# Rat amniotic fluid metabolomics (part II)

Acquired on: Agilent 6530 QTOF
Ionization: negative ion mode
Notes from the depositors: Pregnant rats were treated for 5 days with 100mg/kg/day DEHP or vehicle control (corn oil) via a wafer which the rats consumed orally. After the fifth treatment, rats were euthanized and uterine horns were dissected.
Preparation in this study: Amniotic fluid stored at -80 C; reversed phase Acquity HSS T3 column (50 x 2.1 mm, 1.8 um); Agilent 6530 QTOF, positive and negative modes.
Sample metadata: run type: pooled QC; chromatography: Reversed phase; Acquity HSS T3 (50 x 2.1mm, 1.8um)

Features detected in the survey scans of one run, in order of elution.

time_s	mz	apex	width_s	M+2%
1537	129.936	9.8e3	16	-
1537	918.555	4.1e3	7	27
1537	962.566	4.1e3	7	-
1537	968.579	2.6e3	8	-
1537	826.576	1.6e3	6	-
1537	822.582	8.8e3	7	42
1538	173.929	1.1e4	7	-
1538	816.612	3.7e3	7	21
1538	767.605	3.3e3	6	-
1538	950.609	2.0e3	6	-
1538	890.572	1.9e3	8	51
1538	963.570	2.4e3	8	-
1538	969.586	1.6e3	8	-
1538	872.600	1.4e3	5	-
1540	661.504	5.8e3	5	17
1540	651.477	3.5e3	6	42
1542	845.631	1.1e4	7	50
1542	985.617	6.1e3	7	23
1542	941.606	5.8e3	6	31
1542	866.628	3.4e3	7	20
1542	778.574	2.4e3	6	-
1543	688.586	3.8e3	4	19
1543	870.663	2.8e3	5	26
1543	752.559	5.2e3	5	17
1543	840.643	3.3e3	5	28
1543	913.618	2.6e3	8	68
1544	678.557	2.7e3	4	-
1544	774.536	1.9e3	5	-
1544	776.558	3.2e3	5	-
1544	991.633	3.2e3	9	-
1544	830.629	3.2e3	8	-
1545	701.491	1.7e3	5	40
1546	637.504	1.0e4	10	11
1546	395.389	2.0e3	5	-
1547	875.680	1.5e3	5	22
1551	227.201	1.6e3	41	-
1551	817.644	9.1e3	8	-
1551	885.595	3.0e3	6	-
1551	833.517	1.7e3	5	-
1552	927.612	2.3e3	7	-
1552	832.616	2.5e3	9	-
1552	848.600	2.2e3	7	57
1552	807.614	1.6e3	8	-
1553	831.652	2.0e3	8	-
1553	988.581	1.6e3	8	26
1553	926.611	3.7e3	8	-
1554	687.521	3.7e3	6	15
1556	818.642	5.8e3	11	-
1556	914.606	4.6e3	5	35
1556	828.658	3.9e3	5	-
1556	885.567	2.6e3	5	-
1556	820.628	2.2e3	5	-
1556	901.607	1.8e3	5	-
1556	834.623	1.7e3	4	-
1557	138.895	1.7e3	24	-
1558	842.629	2.3e3	7	-
1558	892.642	2.6e3	7	-
1559	165.895	1.9e3	31	-
1560	248.964	2.2e3	65	-
1560	153.869	2.2e3	39	-
1561	778.359	2.1e3	7	104
1562	663.521	9.7e3	6	13
1562	339.200	4.6e3	41	-
1564	846.644	4.4e3	6	-
1565	854.671	6.4e3	6	-
1565	778.573	2.1e3	6	-
1565	856.668	1.6e3	5	-
1565	940.619	8.3e3	6	27
1565	728.558	3.3e3	6	17
1565	724.518	2.8e3	5	-
1566	628.545	3.3e3	5	48
1566	974.621	1.6e3	7	-
1566	858.650	1.6e3	9	-
1566	638.573	1.5e3	5	-
1567	911.647	6.0e3	8	20
1567	901.610	1.9e3	5	-
1567	929.606	2.6e3	7	-
1567	979.634	2.4e3	7	-
1568	833.627	4.7e3	10	47
1568	973.616	2.6e3	8	-
1571	831.649	1.7e3	8	-
1572	207.836	2.6e3	10	-
1572	284.878	2.4e3	9	-
1572	132.872	1.9e3	7	-
1572	201.887	1.8e3	5	-
1572	193.856	1.6e3	10	-
1572	200.859	2.8e3	8	-
1572	304.912	1.9e3	37	-
1572	802.567	1.7e3	7	-
1572	155.866	1.6e3	39	-
1573	260.902	1.6e3	18	-
1573	205.840	2.7e3	11	-
1574	869.669	1.7e3	8	-
1574	230.872	2.5e3	11	-
1574	188.902	1.8e3	12	-
1575	149.919	1.6e3	26	-
1576	138.896	1.7e3	12	-
1576	941.625	1.6e3	8	-
1578	940.617	2.7e3	6	-
1578	854.669	1.8e3	7	-
1578	603.475	8.0e3	5	40
1579	818.628	1.5e3	10	-
1580	899.647	9.2e3	7	20
1580	821.631	6.9e3	7	51
1580	961.618	4.5e3	7	-
1581	967.634	3.1e3	7	23
1581	917.615	3.6e3	14	30
1581	889.615	2.7e3	8	54
1582	778.574	3.2e3	7	-
1582	138.895	1.6e3	2	-
1584	664.588	8.2e3	7	15
1585	231.932	1.8e3	13	-
1586	218.955	1.6e3	16	-
1587	943.622	7.6e3	8	30
1587	916.640	2.2e3	10	-
1588	993.650	4.0e3	11	-
1588	883.536	2.4e3	43	-
1588	754.575	1.6e3	6	-
1588	987.634	7.7e3	9	-
1588	173.956	3.5e3	23	-
1588	622.578	2.1e3	5	-
1588	983.622	1.8e3	12	-
1588	929.612	1.7e3	7	-
1588	989.640	1.6e3	8	23
1588	612.549	1.5e3	6	-
1589	842.674	3.8e3	5	26
1589	994.655	2.4e3	10	-
1589	977.607	1.5e3	9	-
1590	988.637	4.1e3	10	-
1590	915.635	3.6e3	11	-
1593	639.521	6.6e3	7	12
1594	339.200	4.8e3	12	-
1595	754.359	2.6e3	7	97
1597	465.305	4.5e3	46	-
1597	200.858	2.4e3	9	-
1597	304.914	1.7e3	8	-
1599	230.870	1.8e3	4	-
1599	887.566	1.6e3	36	-
1600	138.895	1.7e3	44	-
1600	869.643	1.5e3	6	-
1601	868.644	2.9e3	8	34
1601	277.148	1.5e3	20	-
1602	796.576	2.4e3	7	28
1602	173.930	5.1e3	4	-
1602	860.661	2.2e3	5	-
1602	700.598	1.7e3	6	46
1603	847.647	7.1e3	9	-
1603	943.621	3.9e3	9	-
1603	915.634	2.7e3	9	-
1603	642.559	2.1e3	6	47
1603	738.534	1.7e3	9	30
1603	203.972	1.8e3	13	-
1603	182.899	1.6e3	30	-
1603	304.914	1.5e3	4	-
1604	925.663	1.0e4	8	-
1604	755.539	2.0e3	14	54
1605	115.955	2.1e3	11	-
1605	218.956	1.6e3	7	-
1605	277.148	1.7e3	31	-
1606	207.923	1.8e3	38	-
1608	764.550	1.6e3	7	-
1609	284.875	1.5e3	4	-
1609	668.576	1.4e3	6	-
1609	894.659	3.1e3	9	25
1609	765.562	1.9e3	12	-
1610	230.874	1.8e3	10	-
1612	132.869	2.0e3	46	-
1612	780.375	2.0e3	8	-
1612	665.536	5.8e3	6	15
1612	782.370	2.0e3	8	-
1614	871.690	4.1e3	7	-
1614	466.308	1.7e3	24	-
1615	230.871	2.4e3	14	-
1615	284.882	1.7e3	5	-
1619	846.678	6.2e3	9	-
1620	913.661	3.4e3	9	-
1620	835.646	2.3e3	8	52
1620	975.634	1.6e3	9	-
1620	159.947	1.7e3	23	-
1620	860.690	1.6e3	9	-
1620	931.624	1.5e3	9	-
1621	845.676	1.0e4	9	-
1621	173.928	4.5e3	47	-
1621	847.676	2.0e3	9	-
1622	859.687	3.0e3	9	-
1623	668.575	5.4e3	6	39
1623	678.605	1.8e3	6	-
1623	764.550	7.5e3	6	21
1627	132.869	2.3e3	69	-
1629	284.877	2.7e3	12	-
1631	942.637	2.4e3	7	33
1633	201.885	2.2e3	35	-
1634	859.535	1.7e3	114	-
1635	920.677	3.2e3	9	-
1640	656.575	3.8e3	6	42
1640	739.546	1.5e3	11	60
1640	752.550	6.6e3	7	22
1640	749.573	2.0e3	9	-
1640	259.872	1.5e3	22	-
1641	183.856	2.2e3	40	-
